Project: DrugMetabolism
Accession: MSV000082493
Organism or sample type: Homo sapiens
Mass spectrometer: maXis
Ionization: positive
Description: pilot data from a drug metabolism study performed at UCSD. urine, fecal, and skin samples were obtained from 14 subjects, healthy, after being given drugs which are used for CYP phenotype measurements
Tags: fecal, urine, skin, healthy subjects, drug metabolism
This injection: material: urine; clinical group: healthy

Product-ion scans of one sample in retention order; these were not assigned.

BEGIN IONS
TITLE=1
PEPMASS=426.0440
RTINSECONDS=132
426.043 100
346.087 94
212.040 47
347.092 23
294.007 16
135.054 10
247.038 7
249.112 7
185.024 7
328.210 6
305.046 5
313.077 5
331.225 5
283.129 5
328.079 5
339.029 5
341.152 5
180.010 4
313.120 4
215.016 4
248.048 4
180.061 4
166.089 4
180.989 4
213.045 4
280.055 4
423.348 4
163.065 4
167.023 4
293.060 4
294.043 4
312.134 3
265.056 3
352.102 3
366.151 3
383.064 3
END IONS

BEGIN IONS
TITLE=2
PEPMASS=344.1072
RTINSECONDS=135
344.107 100
163.078 34
121.093 9
230.994 9
269.965 9
279.103 8
310.117 8
152.067 8
281.084 8
330.938 8
180.038 7
280.103 7
113.067 7
133.081 7
225.061 7
278.053 7
322.993 7
259.940 6
277.956 6
312.101 6
229.121 6
230.947 6
250.142 6
212.037 5
277.097 5
312.124 5
161.063 5
198.061 5
287.021 5
296.107 5
326.984 5
169.074 4
END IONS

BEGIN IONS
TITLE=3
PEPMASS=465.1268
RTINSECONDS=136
465.129 100
298.121 89
313.142 57
344.105 36
288.192 17
299.126 13
190.084 11
314.152 7
300.129 7
286.042 5
430.058 5
386.084 5
408.951 5
306.940 4
284.132 4
316.043 4
157.033 4
226.099 4
232.089 4
252.942 4
282.109 4
284.007 4
167.031 4
308.998 4
317.253 4
253.118 4
257.032 4
337.993 3
450.216 3
233.073 3
243.049 3
252.108 3
345.065 3
406.952 3
189.065 3
336.866 3
END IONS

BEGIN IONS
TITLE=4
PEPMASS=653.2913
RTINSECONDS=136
653.292 100
337.106 96
274.180 37
338.111 18
622.017 12
496.091 9
451.223 9
450.213 8
215.117 7
217.121 7
357.043 7
173.036 6
173.100 6
466.127 6
283.134 5
313.076 5
339.106 5
366.137 5
451.103 5
338.146 5
387.113 5
400.884 5
473.121 5
497.079 5
186.068 4
327.951 4
352.934 4
515.957 4
217.751 4
322.067 4
572.128 4
275.183 4
466.035 4
545.947 4
303.089 4
342.139 4
END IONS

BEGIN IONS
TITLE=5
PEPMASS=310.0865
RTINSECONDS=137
181.042 100
130.047 21
310.086 20
182.046 10
183.040 6
88.034 4
85.022 2
217.037 2
281.002 1
304.019 1
252.089 1
262.995 1
180.944 1
166.022 1
END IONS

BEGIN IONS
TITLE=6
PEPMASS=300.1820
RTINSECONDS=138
300.183 100
241.105 12
254.088 11
242.011 10
97.062 9
99.078 9
227.177 8
140.096 8
284.153 8
97.030 8
130.065 8
188.055 8
115.081 7
192.147 7
233.094 7
223.096 7
224.103 7
242.102 7
142.948 6
163.026 6
215.080 6
84.043 5
232.118 5
284.109 5
END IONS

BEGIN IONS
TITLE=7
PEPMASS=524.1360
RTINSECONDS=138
522.157 100
524.134 97
346.124 53
348.102 30
347.127 16
349.107 12
182.063 8
284.138 6
165.066 6
214.059 5
166.086 4
168.103 4
150.090 4
151.094 3
350.096 3
212.033 3
313.128 2
314.150 2
184.053 2
313.154 2
437.032 2
313.099 2
191.118 2
183.072 1
299.120 1
347.063 1
196.873 1
292.095 1
312.141 1
299.084 1
469.530 1
249.042 1
269.124 1
299.957 1
347.090 1
351.094 1
END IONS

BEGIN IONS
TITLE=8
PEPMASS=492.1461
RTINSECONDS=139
492.143 100
316.112 57
317.121 13
453.125 6
316.150 5
211.036 5
490.114 4
369.003 4
432.968 4
279.024 4
283.134 3
217.071 3
489.243 3
183.063 3
306.856 3
314.080 3
394.103 3
423.960 3
135.051 3
242.985 3
266.117 3
434.043 3
181.055 3
201.100 3
435.936 3
182.058 3
448.852 3
447.775 2
END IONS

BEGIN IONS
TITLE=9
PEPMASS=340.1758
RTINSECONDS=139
340.178 100
338.112 83
281.105 17
294.047 13
179.070 10
180.078 9
171.063 9
247.048 8
190.048 7
100.073 7
85.015 6
113.020 6
137.037 6
163.078 6
179.047 6
196.040 6
246.050 6
307.086 5
176.916 5
223.002 5
272.885 5
282.094 5
337.131 5
137.056 4
145.047 4
214.895 4
187.151 4
199.991 4
263.031 4
337.107 4
END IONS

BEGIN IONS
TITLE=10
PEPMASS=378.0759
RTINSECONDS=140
378.076 100
314.113 16
198.073 11
203.146 10
135.052 9
244.035 8
181.040 8
196.063 8
150.069 8
205.082 7
268.133 7
293.083 7
314.059 7
167.108 6
163.059 6
316.034 6
330.102 6
165.090 5
292.900 5
375.199 5
181.004 5
315.115 5
337.181 5
254.925 5
164.072 4
276.897 4
364.998 4
303.130 4
310.952 4
333.120 4
243.943 4
END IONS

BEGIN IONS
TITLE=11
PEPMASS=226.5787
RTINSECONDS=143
166.068 100
122.022 56
167.067 23
182.045 22
150.088 19
123.035 15
120.008 15
166.126 14
152.079 11
151.076 11
180.032 11
195.051 11
75.000 10
180.052 10
124.028 9
184.969 9
154.065 8
169.044 8
154.001 8
163.111 7
168.101 7
181.126 7
123.018 7
136.060 7
165.094 7
120.074 6
149.078 6
202.979 6
137.076 6
153.109 6
184.041 6
219.061 6
162.997 6
197.111 6
END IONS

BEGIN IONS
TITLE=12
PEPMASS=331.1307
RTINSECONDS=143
149.060 100
314.097 88
331.131 26
200.056 23
198.056 23
151.098 20
315.096 13
179.028 12
187.114 10
181.046 10
154.077 8
150.062 7
184.017 6
203.059 6
166.033 6
229.132 6
289.072 6
270.193 6
300.062 6
165.012 5
180.036 5
324.994 5
253.104 5
96.040 5
123.027 5
150.044 5
136.077 5
152.049 5
184.045 5
256.101 5
260.133 5
307.151 5
316.108 5
166.017 4
264.082 4
278.146 4
END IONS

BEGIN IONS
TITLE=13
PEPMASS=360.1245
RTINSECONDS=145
360.125 100
280.168 90
182.079 36
163.078 11
281.161 11
183.084 9
223.108 7
327.118 6
167.106 6
340.195 4
215.141 4
162.093 4
308.024 4
231.092 3
184.084 3
237.071 3
280.116 3
298.101 2
298.174 2
343.059 2
270.982 2
END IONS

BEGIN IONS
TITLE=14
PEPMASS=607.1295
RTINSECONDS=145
337.105 100
338.107 14
338.140 13
339.149 6
293.014 4
381.826 4
419.985 4
455.048 4
408.013 4
428.036 4
550.496 4
551.029 4
605.097 3
290.034 3
339.098 3
251.091 3
309.078 3
157.060 3
558.949 3
564.035 3
331.069 3
339.279 3
461.947 3
560.750 3
295.090 2
414.071 2
480.522 2
259.192 2
532.925 2
534.873 2
426.857 2
542.242 2
225.074 2
323.960 2
340.168 2
404.925 2
END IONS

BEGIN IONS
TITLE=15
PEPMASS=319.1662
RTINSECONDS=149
319.168 100
176.070 14
151.065 9
260.096 9
150.089 7
120.078 6
216.953 6
275.067 5
85.016 5
225.063 5
274.213 5
283.095 5
136.935 5
291.097 5
163.038 5
260.284 5
301.213 5
130.060 5
176.043 5
215.122 5
294.019 5
86.023 4
219.140 4
248.134 4
264.944 4
172.949 4
167.093 4
258.999 4
257.945 4
262.117 4
180.078 4
268.109 4
299.128 3
317.114 3
127.090 3
280.050 3
END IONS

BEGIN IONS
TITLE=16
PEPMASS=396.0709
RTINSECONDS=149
396.072 100
316.114 60
182.061 43
337.110 15
317.112 14
135.053 9
150.089 7
151.096 7
283.128 7
221.078 5
318.135 4
168.098 4
338.110 3
298.110 3
201.091 3
220.039 3
373.132 3
318.104 3
247.091 2
297.066 2
93.064 2
236.948 2
151.980 2
215.004 2
337.025 2
323.991 2
120.084 2
176.072 2
200.043 2
261.080 2
379.677 2
102.090 2
376.377 2
183.054 2
286.248 2
312.052 2
END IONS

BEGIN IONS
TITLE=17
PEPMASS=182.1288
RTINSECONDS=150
182.127 100
141.955 22
180.030 17
159.971 13
130.968 10
158.034 8
163.978 8
120.078 6
108.953 6
150.050 6
164.142 6
170.042 6
90.944 5
139.070 5
163.064 5
168.065 4
109.945 4
END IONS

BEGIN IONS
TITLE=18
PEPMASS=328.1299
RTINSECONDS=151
328.130 100
240.110 5
267.103 4
326.195 4
284.106 4
284.138 4
313.119 4
107.085 3
227.096 3
132.011 3
305.992 3
173.127 3
191.017 3
267.227 2
286.983 2
249.072 2
310.118 2
241.125 2
121.100 2
275.027 2
263.894 2
147.057 2
296.105 2
198.108 2
215.072 2
242.064 2
244.099 2
315.118 2
226.974 2
313.060 2
326.111 2
252.066 2
271.951 2
END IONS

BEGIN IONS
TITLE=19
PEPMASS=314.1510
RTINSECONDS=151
149.059 100
314.150 71
312.134 13
149.097 9
150.061 8
283.135 7
295.157 7
271.047 7
297.038 6
266.087 5
299.126 5
292.001 5
123.107 4
167.095 4
297.116 4
193.096 4
287.138 4
255.118 4
105.029 3
275.079 3
299.187 3
226.866 3
247.049 3
296.164 3
182.036 3
312.179 3
312.210 3
249.037 3
252.116 3
283.082 3
269.159 3
271.139 3
284.096 3
END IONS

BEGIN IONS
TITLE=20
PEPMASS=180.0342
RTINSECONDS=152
180.033 100
165.009 29
150.052 11
168.061 6
139.063 5
163.059 5
122.056 5
107.066 4
137.015 4
137.081 2
172.795 2
164.060 1
151.055 1
156.059 1
164.029 1
166.014 1
124.070 1
136.084 1
140.944 1
136.072 1
106.063 1
120.032 1
138.925 1
157.969 1
169.075 1
167.008 1
END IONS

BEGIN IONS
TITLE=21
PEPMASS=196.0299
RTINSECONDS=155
196.030 100
164.056 18
163.048 16
135.055 8
194.105 6
154.982 6
155.977 6
153.955 5
154.053 5
172.936 5
135.038 5
165.148 4
161.128 4
168.063 4
END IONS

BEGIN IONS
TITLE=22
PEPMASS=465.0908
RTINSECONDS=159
465.091 100
313.106 69
295.097 39
344.070 28
286.201 27
462.234 24
296.101 18
299.091 17
287.123 12
314.112 12
463.238 11
326.060 9
345.074 8
287.207 8
287.191 7
290.188 6
300.089 6
283.094 6
332.047 6
364.003 5
286.231 5
327.064 5
266.088 5
462.288 5
220.889 4
269.106 4
358.049 4
447.074 4
309.101 4
313.288 4
437.093 4
85.023 4
227.134 4
314.081 4
312.099 3
288.131 3
END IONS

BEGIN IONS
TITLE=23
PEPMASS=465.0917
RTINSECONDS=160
465.090 100
313.107 79
462.234 54
295.099 50
344.073 34
345.080 29
282.087 24
326.056 20
299.091 15
266.088 13
463.229 13
286.200 13
314.111 11
215.102 10
267.098 10
296.098 9
243.103 8
463.160 8
222.083 7
163.086 6
290.176 6
347.018 6
297.109 6
387.082 5
139.078 5
313.157 5
181.059 5
327.049 5
168.090 5
287.125 5
439.046 5
227.132 5
291.188 5
316.139 5
396.980 5
409.921 5
END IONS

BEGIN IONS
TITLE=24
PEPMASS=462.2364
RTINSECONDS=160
462.235 100
295.099 30
313.112 24
344.070 22
227.134 18
326.061 18
286.202 17
266.092 12
267.123 11
243.043 9
345.070 9
369.440 8
207.102 8
245.975 7
337.029 7
143.102 7
272.129 7
413.987 7
251.064 7
223.072 6
124.071 6
175.053 6
269.116 6
335.039 6
268.101 5
314.185 5
129.050 5
215.103 5
282.085 5
333.081 5
444.111 5
261.080 5
312.103 5
437.950 5
238.094 5
299.085 5
END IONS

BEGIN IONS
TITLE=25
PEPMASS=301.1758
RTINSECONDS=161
301.176 100
271.128 17
299.158 15
260.133 7
285.126 6
163.058 5
203.069 5
242.877 5
267.137 5
221.014 5
228.114 5
234.077 5
259.168 5
143.053 4
186.093 4
238.889 4
138.064 4
281.086 4
287.156 4
283.187 4
286.152 4
190.105 4
199.004 4
246.071 4
269.111 3
294.996 3
268.221 3
164.973 3
282.054 3
END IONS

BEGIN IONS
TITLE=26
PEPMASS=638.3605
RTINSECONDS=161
638.366 100
632.015 37
214.080 22
303.166 20
145.057 20
444.243 19
632.685 18
233.096 16
613.361 14
570.351 12
590.345 12
631.756 12
442.775 12
543.303 12
626.550 12
501.776 11
526.317 11
114.089 11
327.203 11
497.126 11
596.181 11
211.121 11
187.071 10
628.833 10
187.109 10
465.741 10
509.013 10
577.205 10
155.085 9
353.831 9
426.269 9
486.292 9
226.111 9
331.161 9
620.821 9
308.201 9
END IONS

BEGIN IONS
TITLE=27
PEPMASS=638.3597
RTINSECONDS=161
638.357 100
589.995 22
187.109 21
622.037 16
416.254 15
331.148 14
204.093 13
505.546 12
632.703 12
214.085 11
328.712 11
525.323 11
630.875 11
543.302 11
636.022 11
381.033 10
99.049 10
476.581 10
426.248 9
492.484 9
591.367 9
632.372 9
266.044 9
385.734 9
522.067 9
569.853 9
117.062 9
266.150 9
439.068 9
543.351 9
580.548 9
332.171 8
576.645 8
581.095 8
613.879 8
596.193 8
END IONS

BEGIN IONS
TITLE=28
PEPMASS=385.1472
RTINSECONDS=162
209.115 100
385.150 71
191.140 12
211.129 11
347.232 11
365.234 8
383.320 7
260.128 7
383.130 7
247.181 6
121.061 6
280.860 6
327.653 6
137.095 6
138.049 5
140.089 5
93.063 5
294.141 5
185.115 5
283.111 5
85.025 5
133.099 5
149.055 5
210.057 5
286.054 5
163.062 4
262.887 4
297.062 4
365.134 4
207.075 4
193.060 4
199.027 4
300.188 4
339.159 4
345.119 4
383.264 4
END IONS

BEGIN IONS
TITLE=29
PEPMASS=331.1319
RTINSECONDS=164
331.131 100
149.058 14
298.150 4
283.122 4
258.132 3
316.114 3
150.056 2
182.072 2
180.044 2
297.145 2
329.187 2
150.086 2
230.138 2
233.000 2
329.155 2
299.129 1
314.038 1
151.000 1
281.105 1
81.066 1
139.073 1
240.932 1
123.013 1
291.112 1
296.051 1
237.139 1
301.051 1
317.063 1
329.220 1
228.121 1
269.190 1
273.126 1
148.855 1
195.139 1
216.117 1
311.094 1
END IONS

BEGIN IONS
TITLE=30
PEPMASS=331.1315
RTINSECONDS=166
331.132 100
149.059 18
316.106 8
180.047 4
151.091 4
311.147 4
282.117 3
315.102 3
95.082 3
223.131 3
105.069 3
283.131 3
268.113 2
298.149 2
272.144 2
150.064 2
183.061 2
313.246 2
313.687 2
255.132 2
258.128 2
299.156 2
121.103 2
85.098 2
95.050 2
76.015 2
197.077 2
314.990 2
150.099 2
297.128 2
247.127 2
265.157 2
293.135 2
329.210 1
123.075 1
151.070 1
END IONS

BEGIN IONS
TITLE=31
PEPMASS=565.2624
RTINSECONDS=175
389.228 100
565.267 56
390.236 25
337.102 13
452.438 12
313.147 11
298.108 11
563.237 10
217.030 9
447.719 8
151.119 8
284.111 8
441.493 8
342.076 7
515.220 7
390.104 7
461.056 7
478.011 7
153.024 6
312.090 6
335.240 6
354.094 6
368.257 6
171.115 6
301.212 6
351.253 6
428.131 6
315.148 5
99.002 5
199.023 5
240.919 5
328.076 5
468.714 5
507.026 5
523.079 5
537.019 5
END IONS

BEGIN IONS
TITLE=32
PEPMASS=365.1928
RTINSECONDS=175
365.191 100
182.061 44
313.217 44
295.206 43
152.087 29
318.209 28
270.193 26
331.230 25
310.097 24
219.091 22
173.130 21
101.101 19
291.134 19
145.099 18
251.183 17
107.082 16
321.170 15
271.210 15
190.956 14
243.094 14
267.216 14
313.159 14
324.134 14
330.059 14
210.136 14
253.156 14
211.151 13
265.196 13
277.186 13
287.202 13
164.923 12
237.059 12
238.111 12
269.190 12
157.101 11
175.032 11
END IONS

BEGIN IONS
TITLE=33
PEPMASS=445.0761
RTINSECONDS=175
182.062 100
365.118 25
151.098 15
285.145 13
300.162 9
184.063 9
271.164 6
217.152 6
267.083 5
150.091 5
442.196 5
154.028 4
219.163 4
218.157 4
301.167 4
149.011 4
166.029 4
341.860 4
367.115 4
336.929 4
152.090 3
183.077 3
431.197 3
207.101 3
235.169 3
309.118 3
420.071 3
442.327 3
267.128 3
366.124 3
149.080 3
183.048 3
332.133 3
253.180 3
277.091 3
285.082 3
END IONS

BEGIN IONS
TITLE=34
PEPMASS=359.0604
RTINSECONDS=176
359.059 100
315.069 13
327.117 7
326.111 6
331.075 5
165.103 5
285.143 5
163.075 4
297.064 4
280.829 3
300.176 3
159.130 3
252.061 3
149.068 3
268.138 3
298.063 3
246.048 3
286.170 2
299.047 2
326.940 2
282.127 2
181.089 2
233.115 2
236.078 2
271.166 2
272.868 2
123.021 2
136.113 2
274.099 2
343.198 2
352.070 2
200.137 2
253.119 2
254.122 2
273.037 2
124.025 2
END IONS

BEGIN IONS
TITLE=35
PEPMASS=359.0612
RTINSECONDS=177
359.060 100
273.065 22
316.123 11
164.065 9
285.145 8
327.128 6
276.140 6
300.349 6
316.922 6
342.146 6
232.096 5
245.046 5
273.183 5
327.997 5
341.076 5
255.169 5
123.024 4
199.138 4
211.082 4
251.103 4
301.058 4
316.043 4
213.056 4
238.097 4
297.056 4
332.148 4
161.132 4
222.068 4
259.054 4
357.205 4
275.046 4
136.073 3
292.909 3
185.118 3
274.897 3
298.077 3
END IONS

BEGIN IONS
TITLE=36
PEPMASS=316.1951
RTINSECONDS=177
149.057 100
316.198 28
105.030 14
161.133 14
150.060 12
221.150 11
299.176 10
203.143 7
197.137 6
253.014 6
232.976 5
246.921 5
118.916 5
147.116 5
151.102 5
162.138 5
121.100 5
175.141 5
215.016 5
255.182 4
150.039 4
213.013 4
173.130 4
270.135 4
271.138 4
275.092 4
297.121 4
131.039 4
148.074 4
245.032 4
275.997 4
186.020 4
288.953 3
298.114 3
314.091 3
221.210 3
END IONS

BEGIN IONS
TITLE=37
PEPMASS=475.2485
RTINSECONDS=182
475.252 100
253.145 27
314.239 9
254.148 8
300.110 6
151.099 6
296.114 6
319.114 5
297.225 5
359.129 5
260.182 5
265.106 5
275.222 5
318.045 5
352.928 5
298.142 4
169.121 4
209.042 4
266.240 4
336.097 4
396.108 4
405.190 4
270.946 4
298.233 4
318.137 4
107.080 4
205.085 4
315.235 4
299.219 4
333.164 3
384.918 3
399.208 3
469.264 3
278.181 3
280.119 3
284.260 3
END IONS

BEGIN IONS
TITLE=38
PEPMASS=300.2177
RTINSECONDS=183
300.219 100
139.108 14
163.144 11
183.115 10
241.142 10
121.095 9
205.151 9
139.127 9
197.100 9
209.126 9
113.020 8
143.093 8
180.099 8
258.902 8
123.037 8
186.917 8
98.973 7
83.014 7
137.087 7
85.024 7
81.064 6
140.107 6
279.084 6
284.150 6
201.114 6
281.038 6
281.160 6
86.083 6
105.043 6
132.974 6
265.216 6
190.982 6
238.109 6
289.165 5
END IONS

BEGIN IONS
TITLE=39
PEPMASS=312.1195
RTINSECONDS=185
310.201 100
312.120 77
85.023 36
251.129 17
149.059 12
144.104 9
121.096 6
149.096 6
161.130 6
193.085 5
272.092 5
253.146 4
270.111 4
252.130 4
244.086 4
248.212 4
125.058 4
185.085 4
150.100 3
289.090 3
157.046 3
86.027 3
273.086 3
310.098 3
79.010 3
137.001 3
205.046 3
253.193 3
265.025 3
268.101 3
269.082 3
190.915 3
178.034 3
217.061 3
93.068 2
277.162 2
END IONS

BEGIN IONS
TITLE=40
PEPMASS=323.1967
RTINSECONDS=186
323.197 100
214.131 26
213.129 26
227.148 24
287.218 19
235.082 13
284.129 11
75.100 11
264.080 10
274.113 9
221.120 8
305.125 8
321.144 8
228.140 7
261.144 7
266.977 7
281.079 7
283.294 7
321.181 6
256.079 6
265.252 6
257.890 5
275.077 5
305.012 5
310.951 5
END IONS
